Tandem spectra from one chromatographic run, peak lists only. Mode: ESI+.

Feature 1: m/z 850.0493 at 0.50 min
296.918; 0.06
299.927; 0.06
319.939; 0.06
337.961; 0.06
359.946; 0.07
451.954; 0.08
808.000; 1.00
808.127; 0.08
809.016; 0.15
850.058; 0.15

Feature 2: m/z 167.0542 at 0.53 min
120.061; 0.17
120.079; 0.26
120.103; 0.12
125.081; 0.09
133.086; 0.14
143.008; 0.26
149.045; 0.33
150.091; 0.66
151.095; 0.38
167.054; 1.00

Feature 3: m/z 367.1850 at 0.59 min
83.050; 0.13
160.076; 0.28
170.955; 0.13
178.055; 0.11
231.055; 0.17
238.985; 0.12
246.943; 0.11
322.141; 0.23
365.112; 0.35
367.180; 1.00

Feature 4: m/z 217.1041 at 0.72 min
92.983; 0.11
98.974; 0.13
105.028; 0.29
124.990; 0.07
147.039; 0.09
154.003; 0.13
158.998; 0.07
192.997; 0.09
211.017; 0.08
217.103; 1.00

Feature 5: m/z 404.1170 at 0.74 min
117.036; 0.18
126.004; 0.12
145.025; 0.49
177.052; 1.00
178.055; 0.24
279.016; 0.15
349.044; 0.13
359.096; 0.18
372.878; 0.14
378.069; 0.12

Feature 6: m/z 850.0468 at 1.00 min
210.920; 0.04
221.096; 0.04
314.876; 0.06
359.957; 0.05
675.991; 0.06
717.125; 0.04
733.048; 0.04
808.000; 1.00
809.009; 0.18
850.046; 0.26

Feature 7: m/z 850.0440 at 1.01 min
182.961; 0.05
185.944; 0.05
243.937; 0.05
245.936; 0.09
319.922; 0.05
675.985; 0.06
676.981; 0.05
808.002; 1.00
808.996; 0.18
850.045; 0.17

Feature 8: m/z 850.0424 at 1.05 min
177.053; 0.07
245.958; 0.06
353.093; 0.07
359.937; 0.07
675.977; 0.09
676.981; 0.06
808.004; 1.00
808.112; 0.09
808.999; 0.21
850.046; 0.20

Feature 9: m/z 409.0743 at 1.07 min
105.034; 0.28
145.026; 0.14
145.048; 0.14
178.059; 0.14
180.017; 0.13
199.041; 0.24
233.021; 0.29
267.964; 0.13
279.052; 0.14
409.076; 1.00

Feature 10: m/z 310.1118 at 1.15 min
83.049; 1.00
91.055; 0.21
107.046; 0.17
130.053; 0.18
134.035; 0.12
170.964; 0.12
191.073; 0.13
203.069; 0.21
205.094; 0.20
226.057; 0.13

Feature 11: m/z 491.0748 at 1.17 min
105.033; 1.00
147.048; 0.24
203.073; 0.20
253.051; 0.15
261.004; 0.14
285.026; 0.18
290.100; 0.19
334.050; 0.65
353.016; 0.19
389.042; 0.17

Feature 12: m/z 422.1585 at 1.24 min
97.066; 0.88
112.087; 0.49
177.046; 0.74
240.150; 0.47
273.087; 0.65
278.078; 0.54
308.072; 0.59
308.111; 1.00
390.043; 0.47
420.135; 0.78

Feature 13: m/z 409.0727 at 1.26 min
83.047; 0.13
136.052; 0.10
177.053; 0.51
178.057; 0.12
188.068; 0.22
199.034; 0.21
205.095; 0.20
233.025; 0.57
245.098; 0.22
409.076; 1.00

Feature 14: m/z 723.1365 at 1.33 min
145.031; 0.05
147.041; 0.05
177.054; 0.34
178.061; 0.10
199.032; 0.11
233.027; 0.32
337.051; 0.15
409.074; 1.00
410.083; 0.16
411.079; 0.08

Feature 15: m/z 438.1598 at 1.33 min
160.073; 0.06
223.125; 0.06
233.066; 0.05
257.028; 0.06
275.109; 1.00
276.107; 0.10
379.153; 0.12
422.145; 0.06
436.125; 0.06
438.166; 0.40

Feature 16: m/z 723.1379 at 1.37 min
145.029; 0.12
177.054; 0.42
177.081; 0.06
178.055; 0.08
199.036; 0.21
233.028; 0.15
297.063; 0.09
337.052; 0.15
409.071; 1.00
410.074; 0.16

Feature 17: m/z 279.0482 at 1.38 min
99.045; 0.10
105.032; 1.00
106.036; 0.27
142.058; 0.08
149.025; 0.09
177.053; 0.16
215.092; 0.09
237.077; 0.09
277.120; 0.21
279.049; 0.27

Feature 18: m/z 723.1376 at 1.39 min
145.030; 0.08
177.054; 0.55
178.056; 0.10
199.035; 0.18
233.025; 0.27
337.051; 0.23
406.168; 0.06
409.072; 1.00
410.074; 0.21
411.088; 0.06

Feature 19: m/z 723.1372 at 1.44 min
145.027; 0.06
177.053; 0.49
178.055; 0.18
199.034; 0.08
233.026; 0.16
337.051; 0.25
338.063; 0.04
409.072; 1.00
410.075; 0.15
411.096; 0.05

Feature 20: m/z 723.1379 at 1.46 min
145.027; 0.12
177.053; 0.49
178.055; 0.12
199.035; 0.13
233.026; 0.22
337.053; 0.20
338.050; 0.08
409.072; 1.00
410.076; 0.28
411.084; 0.08

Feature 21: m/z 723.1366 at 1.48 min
145.026; 0.08
147.042; 0.07
177.053; 0.42
178.056; 0.11
199.036; 0.16
233.027; 0.28
337.051; 0.23
406.167; 0.10
409.073; 1.00
410.072; 0.34

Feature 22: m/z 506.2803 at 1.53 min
89.060; 0.11
105.034; 0.04
133.084; 0.24
177.051; 0.03
177.111; 0.08
239.144; 0.05
240.157; 0.03
327.198; 1.00
328.205; 0.20
506.279; 0.34

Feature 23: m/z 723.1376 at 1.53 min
145.025; 0.15
147.046; 0.08
177.053; 0.45
178.055; 0.10
199.035; 0.17
233.024; 0.32
337.050; 0.25
406.163; 0.23
409.071; 1.00
410.077; 0.18

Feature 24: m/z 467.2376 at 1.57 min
105.029; 0.14
150.091; 0.11
160.056; 0.11
178.054; 0.14
271.122; 0.11
293.094; 0.13
306.137; 0.16
443.056; 0.12
465.194; 0.49
467.235; 1.00

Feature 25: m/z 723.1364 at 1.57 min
145.028; 0.10
177.051; 0.47
180.053; 0.10
233.026; 0.40
259.110; 0.27
337.049; 0.33
406.161; 0.42
407.161; 0.11
409.071; 1.00
410.076; 0.17

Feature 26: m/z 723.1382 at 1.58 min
177.054; 0.58
178.056; 0.13
199.036; 0.10
233.024; 0.28
259.112; 0.35
337.053; 0.35
406.168; 0.55
407.167; 0.08
409.073; 1.00
410.073; 0.19

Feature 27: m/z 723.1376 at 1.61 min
145.022; 0.14
177.055; 1.00
199.041; 0.14
233.024; 0.43
259.110; 0.38
337.051; 0.36
406.162; 0.76
407.168; 0.15
409.073; 0.82
410.078; 0.28

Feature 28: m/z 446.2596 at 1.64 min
86.097; 0.62
133.063; 0.33
173.128; 0.46
177.051; 0.57
201.124; 0.48
246.144; 0.89
296.193; 0.34
314.209; 0.34
429.223; 0.24
446.254; 1.00

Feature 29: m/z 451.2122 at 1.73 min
107.085; 0.20
121.026; 0.18
127.038; 0.17
139.106; 0.16
149.099; 0.18
151.113; 0.27
177.053; 0.24
207.135; 0.16
415.167; 0.17
451.213; 1.00

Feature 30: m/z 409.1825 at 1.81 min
157.098; 0.05
162.055; 0.14
199.037; 0.08
211.157; 0.05
229.116; 0.10
262.065; 0.05
349.179; 0.20
389.129; 0.11
407.187; 0.80
409.182; 1.00

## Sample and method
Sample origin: Citrus sinensis
Acquired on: maXis 4G
This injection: material: leaf; extract: ethanol (100%)
Study: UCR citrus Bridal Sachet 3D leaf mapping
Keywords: citrus, orange, HLB, greening, leaf
MassIVE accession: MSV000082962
